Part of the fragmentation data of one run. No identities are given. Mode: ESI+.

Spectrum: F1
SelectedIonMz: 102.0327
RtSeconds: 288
peak_list:
  78.9904: 11
  79.0162: 63
  79.0488: 7
  79.1107: 7
  80.0143: 15
  82.0181: 22
  84.9593: 33
  88.0219: 100
  88.1102: 4
  90.0052: 4
  91.0257: 48
  97.0054: 7
  97.0269: 41
  99.9739: 8
  100.0296: 14

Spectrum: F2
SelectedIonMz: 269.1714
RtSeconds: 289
peak_list:
  101.9657: 29
  109.0648: 40
  109.0980: 32
  119.0892: 36
  137.0280: 36
  207.1400: 27
  217.0518: 34
  217.0724: 36
  223.1277: 92
  224.1353: 33
  225.1093: 35
  229.2157: 40
  235.0618: 29
  240.2301: 100
  245.0644: 38
  245.1174: 52
  247.0571: 38
  250.1114: 64
  254.2568: 31
  258.1357: 42
  259.1215: 42
  265.1242: 34

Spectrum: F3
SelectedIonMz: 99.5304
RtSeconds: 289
peak_list:
  88.0219: 100
  91.0088: 33
  94.0082: 43
  97.0075: 53
  98.0077: 40

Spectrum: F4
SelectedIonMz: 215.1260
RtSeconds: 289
peak_list:
  97.0975: 24
  98.1023: 39
  105.0554: 100
  106.0616: 30
  107.0807: 7
  118.9958: 24
  140.1110: 22
  150.9418: 23
  158.0984: 31
  161.1055: 36
  165.0806: 29
  175.0879: 29
  179.1482: 25
  183.0881: 19

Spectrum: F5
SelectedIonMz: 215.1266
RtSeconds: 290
peak_list:
  75.0038: 21
  105.0568: 100
  106.0590: 35
  109.1002: 17
  123.0682: 5
  131.0833: 23
  147.0792: 19
  160.0715: 22
  171.1184: 16
  175.0906: 23
  180.0791: 8
  192.0964: 22
  193.1018: 25
  194.0987: 25
  196.0444: 8
  196.8171: 8
  202.1351: 19
  209.0435: 21

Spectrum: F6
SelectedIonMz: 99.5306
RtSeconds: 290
peak_list:
  82.0117: 63
  88.0041: 100
  94.9446: 76
  98.0077: 90

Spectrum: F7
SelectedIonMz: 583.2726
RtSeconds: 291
peak_list:
  92.0561: 16
  152.1129: 14
  153.0594: 15
  177.1242: 14
  211.0944: 14
  249.0624: 15
  249.1629: 19
  307.1923: 14
  396.1761: 22
  407.2248: 14
  417.2214: 14
  425.1409: 14
  458.0193: 14
  511.2670: 14
  516.1702: 14
  518.2386: 15
  541.2319: 15
  542.2463: 14
  546.3927: 18
  581.2573: 17
  581.3397: 25
  583.2759: 100

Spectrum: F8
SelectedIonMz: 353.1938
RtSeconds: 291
peak_list:
  107.0848: 21
  113.0581: 20
  125.0477: 19
  127.0789: 18
  171.1027: 20
  184.0724: 22
  190.1594: 19
  215.1386: 21
  239.1315: 19
  244.0903: 24
  258.1166: 23
  263.0689: 21
  311.3046: 20
  312.3026: 19
  317.1715: 32
  320.2603: 35
  331.1343: 20
  333.2018: 26
  335.2065: 20
  351.2121: 24
  351.3039: 19
  353.1912: 100

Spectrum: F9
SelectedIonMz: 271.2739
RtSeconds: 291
peak_list:
  75.0452: 21
  128.1131: 22
  135.1290: 26
  157.1116: 17
  160.0741: 31
  183.1716: 18
  206.0902: 33
  212.0641: 19
  227.1535: 28
  235.1687: 17
  237.1383: 17
  240.2336: 100
  241.2316: 20
  243.1150: 27
  247.1314: 26
  249.0812: 21
  253.1812: 18
  254.1861: 23
  254.2093: 24
  254.2360: 18
  254.2545: 34
  259.0479: 23

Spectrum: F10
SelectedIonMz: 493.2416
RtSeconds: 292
peak_list:
  135.0826: 15
  181.0766: 14
  183.1095: 16
  207.1342: 14
  221.1820: 14
  231.1209: 17
  248.1741: 16
  249.1407: 15
  256.1856: 14
  270.1609: 17
  297.1047: 15
  317.1145: 16
  374.2146: 15
  379.2106: 16
  396.2273: 16
  397.2064: 14
  414.2709: 14
  451.1956: 14
  473.2381: 15
  474.2421: 15
  481.2378: 16
  493.2403: 100

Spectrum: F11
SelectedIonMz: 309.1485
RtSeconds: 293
peak_list:
  115.0517: 18
  128.0611: 11
  137.0590: 16
  157.0685: 18
  157.1015: 15
  159.1210: 13
  161.0643: 22
  162.0682: 11
  163.0711: 17
  175.0781: 12
  187.0789: 11
  188.0819: 12
  213.0853: 11
  235.0746: 15
  249.1259: 20
  255.0993: 16
  261.1339: 11
  267.0988: 21
  277.1287: 18
  291.1953: 22
  307.1523: 12
  309.1504: 100

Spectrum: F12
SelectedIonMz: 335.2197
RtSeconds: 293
peak_list:
  85.0987: 9
  93.0708: 10
  98.1022: 10
  99.1141: 11
  101.0573: 9
  113.0284: 12
  127.1125: 10
  145.0682: 10
  154.0952: 11
  165.0447: 9
  205.1425: 10
  210.1410: 10
  212.0979: 10
  223.0880: 10
  228.1292: 10
  245.1640: 9
  274.1853: 9
  283.1663: 10
  301.0075: 12
  316.1654: 10
  317.2563: 9
  335.2186: 100

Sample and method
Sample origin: Homo sapiens
Acquired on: maXis
Study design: Molecular traces left on hands and phones were sampled from volunteers, repeated 4 months after a first collection. The study asks how stable personal skin and lifestyle chemistry is on hands and phones over time.
Sample: method: maXis Impact, ESI positive; time: 4 months after first collection (Time2); extract: ethanol-water (1:1); material: hand skin swab
Dataset: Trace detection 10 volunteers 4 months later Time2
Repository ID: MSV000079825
